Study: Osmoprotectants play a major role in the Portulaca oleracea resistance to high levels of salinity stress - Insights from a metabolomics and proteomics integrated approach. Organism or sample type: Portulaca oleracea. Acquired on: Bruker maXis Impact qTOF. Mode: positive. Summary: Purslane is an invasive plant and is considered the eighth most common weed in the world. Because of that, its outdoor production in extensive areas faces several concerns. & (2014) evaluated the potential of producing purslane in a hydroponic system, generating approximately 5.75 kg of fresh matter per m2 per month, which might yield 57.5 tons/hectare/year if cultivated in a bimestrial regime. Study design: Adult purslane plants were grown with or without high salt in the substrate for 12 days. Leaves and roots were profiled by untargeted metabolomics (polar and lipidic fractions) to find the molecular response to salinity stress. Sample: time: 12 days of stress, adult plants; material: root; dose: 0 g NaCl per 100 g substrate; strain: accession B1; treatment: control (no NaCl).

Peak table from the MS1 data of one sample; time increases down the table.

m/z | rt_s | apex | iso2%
218.0 | 741 | 1.8e3 | -
132.0 | 744 | 1.4e3 | -
109.5 | 745 | 1.7e3 | -
132.0 | 748 | 1.4e3 | -
149.0 | 749 | 2.2e3 | -
100.5 | 750 | 1.2e3 | -
105.0 | 750 | 1.5e3 | -
225.1 | 750 | 1.5e3 | -
160.0 | 751 | 2.1e3 | -
218.0 | 752 | 1.5e3 | -
119.1 | 753 | 1.4e3 | -
240.2 | 754 | 2.0e3 | -
201.0 | 754 | 1.2e3 | -
229.2 | 756 | 2.0e3 | -
149.0 | 756 | 2.0e3 | -
159.0 | 756 | 1.5e3 | -
102.1 | 756 | 1.2e3 | -
201.0 | 756 | 1.4e3 | -
266.2 | 757 | 1.3e3 | -
89.0 | 759 | 1.7e3 | -
149.0 | 759 | 1.6e3 | -
218.0 | 760 | 1.5e3 | -
102.1 | 763 | 1.5e3 | -
159.0 | 765 | 1.2e3 | -
119.1 | 765 | 1.2e3 | -
132.0 | 765 | 1.4e3 | -
105.0 | 767 | 1.8e3 | -
103.1 | 768 | 1.7e3 | -
159.0 | 769 | 1.4e3 | -
111.0 | 770 | 1.1e3 | -
105.0 | 771 | 1.5e3 | -
102.1 | 773 | 1.4e3 | -
254.2 | 774 | 2.1e3 | -
225.1 | 774 | 1.5e3 | -
159.0 | 775 | 1.2e3 | -
119.1 | 776 | 1.2e3 | -
132.0 | 777 | 1.3e3 | -
105.0 | 778 | 2.2e3 | -
225.1 | 783 | 1.5e3 | -
218.0 | 784 | 1.3e3 | -
132.0 | 785 | 1.3e3 | -
144.0 | 786 | 1.3e3 | -
158.2 | 789 | 1.6e3 | -
159.0 | 789 | 1.2e3 | -
132.0 | 790 | 1.5e3 | -
116.0 | 792 | 1.6e3 | -
226.2 | 793 | 1.8e3 | -
482.1 | 794 | 1.9e3 | -
538.0 | 794 | 1.1e3 | -
264.0 | 794 | 2.0e3 | -
436.1 | 794 | 1.4e3 | -
394.1 | 795 | 1.9e3 | -
149.0 | 799 | 1.9e3 | -
105.0 | 799 | 1.5e3 | -
158.2 | 799 | 1.8e3 | -
225.1 | 799 | 1.8e3 | -
100.1 | 799 | 1.6e3 | -
218.0 | 803 | 1.1e3 | -
160.0 | 805 | 1.8e3 | -
158.2 | 805 | 1.9e3 | -
179.1 | 808 | 1.9e3 | -
371.3 | 808 | 2.0e3 | -
179.1 | 809 | 1.9e3 | -
186.0 | 811 | 1.7e3 | -
243.9 | 812 | 1.6e3 | -
256.9 | 812 | 1.4e3 | -
261.9 | 813 | 1.8e3 | -
105.0 | 814 | 1.7e3 | -
345.1 | 816 | 2.1e3 | -
149.0 | 816 | 1.8e3 | -
264.0 | 817 | 1.8e3 | -
538.0 | 817 | 1.6e3 | -
158.2 | 817 | 1.4e3 | -
282.0 | 817 | 1.4e3 | -
114.0 | 820 | 1.9e3 | -
86.5 | 821 | 1.5e3 | -
256.3 | 822 | 2.0e3 | -
256.9 | 822 | 1.3e3 | -
225.1 | 825 | 1.7e3 | -
241.9 | 826 | 1.2e3 | -
86.5 | 827 | 1.4e3 | -
96.5 | 828 | 2.2e3 | -
100.0 | 828 | 1.1e3 | -
95.5 | 829 | 1.6e3 | -
162.0 | 830 | 1.7e3 | -
158.2 | 833 | 1.6e3 | -
185.0 | 835 | 1.1e3 | -
225.1 | 836 | 1.3e3 | -
109.0 | 837 | 1.6e3 | -
112.0 | 837 | 1.3e3 | -
86.5 | 838 | 1.6e3 | -
149.0 | 838 | 1.6e3 | -
241.9 | 838 | 1.6e3 | -
79.0 | 839 | 1.8e3 | -
96.5 | 839 | 1.1e3 | -
195.1 | 840 | 2.0e3 | -
162.0 | 843 | 1.7e3 | -
225.1 | 843 | 1.6e3 | -
134.0 | 844 | 2.2e3 | -
263.9 | 844 | 1.9e3 | -
284.9 | 844 | 1.7e3 | -
112.0 | 844 | 1.3e3 | -
453.2 | 846 | 1.9e3 | -
109.0 | 846 | 1.5e3 | -
99.0 | 846 | 1.3e3 | -
215.9 | 846 | 1.2e3 | -
245.9 | 847 | 1.6e3 | -
225.1 | 847 | 1.5e3 | -
117.0 | 847 | 1.5e3 | -
185.0 | 847 | 1.4e3 | -
79.0 | 848 | 1.4e3 | -
100.0 | 848 | 1.3e3 | -
561.0 | 850 | 1.3e3 | -
326.0 | 852 | 2.1e3 | -
436.1 | 852 | 2.0e3 | -
349.0 | 852 | 1.9e3 | -
458.1 | 852 | 1.6e3 | -
699.2 | 852 | 2.0e3 | -
331.0 | 852 | 1.8e3 | -
801.1 | 852 | 1.5e3 | -
378.1 | 853 | 1.2e3 | -
463.1 | 853 | 2.1e3 | -
667.3 | 853 | 1.7e3 | -
241.1 | 853 | 1.6e3 | -
657.2 | 853 | 1.4e3 | -
308.0 | 854 | 1.4e3 | -
540.0 | 854 | 2.0e3 | -
225.1 | 854 | 1.7e3 | -
134.0 | 857 | 1.4e3 | -
141.1 | 858 | 1.2e3 | -
99.0 | 859 | 1.3e3 | -
112.0 | 860 | 1.7e3 | -
280.3 | 861 | 1.8e3 | -
200.2 | 861 | 2.2e3 | -
100.0 | 862 | 1.4e3 | -
321.3 | 862 | 1.1e3 | -
149.0 | 862 | 2.1e3 | -
139.0 | 862 | 1.5e3 | -
133.9 | 863 | 1.7e3 | -
86.5 | 863 | 1.4e3 | -
479.2 | 863 | 1.2e3 | -
88.5 | 863 | 1.4e3 | -
453.2 | 864 | 2.1e3 | -
538.0 | 864 | 1.4e3 | -
110.5 | 865 | 1.5e3 | -
117.5 | 865 | 1.4e3 | -
112.0 | 865 | 1.6e3 | -
225.1 | 865 | 1.3e3 | -
286.9 | 867 | 1.4e3 | -
369.4 | 867 | 1.6e3 | -
117.0 | 868 | 2.1e3 | -
101.1 | 869 | 1.5e3 | -
139.0 | 869 | 1.6e3 | -
556.4 | 869 | 1.3e3 | -
97.5 | 870 | 1.5e3 | -
215.9 | 870 | 1.7e3 | -
262.9 | 870 | 1.2e3 | -
100.0 | 870 | 1.6e3 | -
134.0 | 871 | 1.7e3 | -
258.9 | 871 | 1.3e3 | -
465.2 | 871 | 1.3e3 | -
327.1 | 872 | 2.2e3 | -
79.0 | 872 | 2.1e3 | -
109.0 | 872 | 1.7e3 | -
99.0 | 873 | 1.8e3 | -
185.0 | 873 | 1.6e3 | -
100.0 | 874 | 1.5e3 | -
146.0 | 874 | 1.4e3 | -
141.1 | 874 | 1.3e3 | -
226.2 | 874 | 1.1e3 | -
97.5 | 875 | 1.7e3 | -
101.1 | 876 | 1.7e3 | -
183.0 | 876 | 1.7e3 | -
235.9 | 877 | 1.6e3 | -
250.1 | 877 | 2.3e3 | -
282.3 | 877 | 2.0e3 | -
279.2 | 878 | 1.4e3 | -
110.5 | 878 | 1.1e3 | -
122.0 | 878 | 1.6e3 | -
97.5 | 879 | 1.7e3 | -
139.0 | 880 | 1.5e3 | -
306.1 | 880 | 1.3e3 | -
479.2 | 881 | 2.0e3 | -
98.5 | 882 | 1.3e3 | -
368.4 | 882 | 1.7e3 | -
99.0 | 882 | 1.5e3 | -
110.5 | 882 | 1.7e3 | -
262.9 | 883 | 1.2e3 | -
235.2 | 883 | 2.0e3 | -
258.9 | 884 | 1.4e3 | -
178.1 | 884 | 1.4e3 | -
134.0 | 884 | 1.9e3 | -
100.0 | 884 | 1.2e3 | -
96.0 | 884 | 1.2e3 | -
141.1 | 886 | 1.6e3 | -
457.3 | 886 | 1.9e3 | -
522.6 | 887 | 1.4e3 | -
121.1 | 888 | 1.6e3 | -
112.0 | 888 | 1.5e3 | -
614.4 | 889 | 1.5e3 | -
708.5 | 889 | 1.5e3 | -
97.5 | 890 | 1.4e3 | -
395.2 | 890 | 2.2e3 | -
286.9 | 890 | 1.2e3 | -
183.0 | 892 | 1.9e3 | -
79.0 | 892 | 1.8e3 | -
201.0 | 893 | 2.0e3 | -
178.1 | 894 | 1.6e3 | -
312.4 | 894 | 1.5e3 | -
109.0 | 894 | 1.3e3 | -
163.1 | 895 | 1.4e3 | -
399.3 | 895 | 1.3e3 | -
112.0 | 896 | 1.3e3 | -
121.1 | 897 | 1.6e3 | -
378.2 | 898 | 1.6e3 | -
185.0 | 898 | 1.4e3 | -
99.0 | 898 | 1.1e3 | -
345.1 | 899 | 1.6e3 | -
281.2 | 900 | 1.9e3 | -
85.1 | 900 | 1.9e3 | -
522.1 | 900 | 1.7e3 | -
360.1 | 901 | 2.1e3 | -
395.2 | 902 | 1.5e3 | -
323.1 | 903 | 1.5e3 | -
420.1 | 904 | 2.0e3 | -
447.2 | 904 | 1.7e3 | -
288.1 | 904 | 1.4e3 | -
162.0 | 904 | 1.3e3 | -
294.1 | 905 | 2.1e3 | -
446.7 | 905 | 1.7e3 | -
280.2 | 905 | 1.9e3 | -
580.3 | 906 | 1.9e3 | -
310.3 | 906 | 2.0e3 | -
672.5 | 906 | 1.6e3 | -
162.0 | 906 | 1.7e3 | -
201.0 | 908 | 1.7e3 | -
116.0 | 908 | 1.4e3 | -
273.2 | 910 | 2.2e3 | -
226.2 | 911 | 1.8e3 | -
238.1 | 911 | 1.7e3 | -
477.8 | 913 | 1.7e3 | -
162.0 | 914 | 1.4e3 | -
265.3 | 914 | 2.1e3 | -
201.0 | 915 | 1.1e3 | -
384.3 | 915 | 1.7e3 | -
766.5 | 916 | 1.9e3 | -
226.2 | 916 | 1.8e3 | -
229.2 | 916 | 1.5e3 | -
771.5 | 916 | 1.4e3 | -
727.5 | 918 | 2.3e3 | -
435.3 | 918 | 1.4e3 | -
327.2 | 918 | 1.7e3 | -
494.6 | 918 | 1.5e3 | -
369.1 | 918 | 1.2e3 | -
699.4 | 918 | 1.7e3 | -
296.2 | 918 | 1.2e3 | -
323.1 | 919 | 2.1e3 | -
280.3 | 919 | 1.7e3 | -
349.3 | 919 | 1.5e3 | -
477.8 | 919 | 1.2e3 | -
371.2 | 919 | 1.8e3 | -
556.4 | 919 | 1.4e3 | -
573.4 | 919 | 1.4e3 | -
284.3 | 920 | 2.1e3 | -
141.1 | 920 | 2.0e3 | -
107.0 | 920 | 2.1e3 | -
361.3 | 920 | 1.9e3 | -
393.3 | 921 | 2.3e3 | -
473.3 | 921 | 1.6e3 | -
331.1 | 921 | 1.7e3 | -
415.3 | 921 | 2.3e3 | -
655.4 | 921 | 2.1e3 | -
293.2 | 921 | 1.7e3 | -
100.1 | 922 | 2.3e3 | -
548.4 | 922 | 2.0e3 | -
730.5 | 922 | 2.0e3 | -
195.1 | 922 | 1.3e3 | -
735.5 | 922 | 1.3e3 | -
468.4 | 922 | 1.5e3 | -
283.2 | 922 | 1.2e3 | -
353.3 | 923 | 1.4e3 | -
363.3 | 923 | 1.3e3 | -
523.6 | 923 | 2.0e3 | -
385.3 | 924 | 2.3e3 | -
271.2 | 924 | 1.8e3 | -
479.3 | 924 | 1.7e3 | -
485.3 | 924 | 2.0e3 | -
391.2 | 924 | 1.8e3 | -
551.6 | 924 | 1.9e3 | -
523.5 | 924 | 1.9e3 | -
329.2 | 926 | 1.7e3 | -
349.2 | 926 | 1.3e3 | -
317.3 | 926 | 1.9e3 | -
403.2 | 926 | 1.6e3 | -
569.4 | 927 | 2.0e3 | -
162.0 | 927 | 1.5e3 | -
341.3 | 927 | 2.1e3 | -
237.2 | 927 | 1.6e3 | -
399.3 | 928 | 1.6e3 | -
325.2 | 928 | 1.4e3 | -
141.1 | 929 | 1.4e3 | -
411.3 | 929 | 1.2e3 | -
349.2 | 929 | 1.2e3 | -
250.2 | 930 | 1.6e3 | -
722.5 | 930 | 1.1e3 | -
477.8 | 931 | 1.7e3 | -
336.3 | 933 | 1.2e3 | -
349.2 | 934 | 1.8e3 | -
245.1 | 934 | 1.4e3 | -
141.1 | 934 | 1.3e3 | -
242.2 | 934 | 1.9e3 | -
515.9 | 935 | 1.6e3 | -
600.5 | 935 | 1.2e3 | -
307.2 | 936 | 2.1e3 | -
399.3 | 936 | 1.8e3 | -
788.5 | 938 | 1.3e3 | -
239.1 | 938 | 1.9e3 | -
571.4 | 938 | 1.2e3 | -
433.3 | 939 | 1.0e3 | -
725.0 | 939 | 1.5e3 | -
699.4 | 940 | 1.9e3 | -
243.9 | 940 | 1.5e3 | -
98.5 | 940 | 1.4e3 | -
634.5 | 940 | 1.1e3 | -
551.6 | 940 | 1.8e3 | -
263.2 | 941 | 2.2e3 | -
344.3 | 941 | 1.7e3 | -
636.0 | 941 | 1.9e3 | -
89.0 | 941 | 1.6e3 | -
397.3 | 941 | 1.6e3 | -
751.5 | 941 | 1.5e3 | -
679.4 | 941 | 1.2e3 | -
655.3 | 942 | 2.2e3 | -
694.4 | 942 | 2.2e3 | -
393.3 | 942 | 2.0e3 | -
493.9 | 942 | 1.9e3 | -
569.4 | 942 | 2.0e3 | -
659.5 | 942 | 1.7e3 | -
141.1 | 942 | 1.4e3 | -
576.4 | 942 | 1.4e3 | -
421.4 | 942 | 1.3e3 | -
573.9 | 942 | 1.2e3 | -
385.2 | 943 | 2.1e3 | -
242.2 | 943 | 1.6e3 | -
527.4 | 943 | 1.9e3 | -
585.4 | 943 | 1.9e3 | -
245.1 | 943 | 1.3e3 | -
664.5 | 943 | 1.2e3 | -
323.1 | 944 | 1.9e3 | -
421.3 | 944 | 1.8e3 | -
640.4 | 944 | 1.8e3 | -
574.4 | 944 | 1.6e3 | -
649.5 | 944 | 1.5e3 | -
627.3 | 944 | 1.3e3 | -
169.0 | 944 | 1.5e3 | -
634.5 | 944 | 1.3e3 | -
527.4 | 944 | 2.1e3 | -
393.3 | 945 | 2.0e3 | -
621.4 | 945 | 1.8e3 | -
328.3 | 945 | 1.1e3 | -
577.4 | 945 | 1.9e3 | -
186.0 | 945 | 1.6e3 | -
518.3 | 946 | 2.1e3 | -
474.3 | 946 | 1.9e3 | -
532.4 | 947 | 1.7e3 | -
435.2 | 947 | 2.1e3 | -
576.4 | 947 | 1.9e3 | -
136.0 | 947 | 1.5e3 | -
81.0 | 947 | 1.3e3 | -
393.3 | 947 | 1.9e3 | -
664.5 | 947 | 1.4e3 | -
451.4 | 948 | 2.3e3 | -
751.5 | 948 | 1.6e3 | -
107.1 | 948 | 1.8e3 | -
447.3 | 948 | 1.4e3 | -
336.3 | 948 | 1.3e3 | -
435.3 | 949 | 1.3e3 | -
403.2 | 950 | 1.9e3 | -
527.4 | 950 | 2.3e3 | -
679.4 | 950 | 1.5e3 | -
707.5 | 951 | 2.1e3 | -
371.2 | 951 | 1.8e3 | -
439.4 | 951 | 1.2e3 | -
383.3 | 951 | 1.6e3 | -
160.0 | 951 | 1.6e3 | -
150.1 | 952 | 1.7e3 | -
530.4 | 952 | 1.9e3 | -
659.5 | 952 | 1.7e3 | -
268.3 | 952 | 1.7e3 | -
477.8 | 952 | 1.4e3 | -
637.3 | 953 | 2.1e3 | -
393.3 | 953 | 2.1e3 | -
109.5 | 953 | 1.6e3 | -
702.5 | 953 | 2.2e3 | -
427.2 | 953 | 1.7e3 | -
532.4 | 953 | 1.6e3 | -
640.4 | 953 | 1.4e3 | -
628.2 | 954 | 1.3e3 | -
590.4 | 954 | 1.1e3 | -
465.4 | 955 | 2.1e3 | -
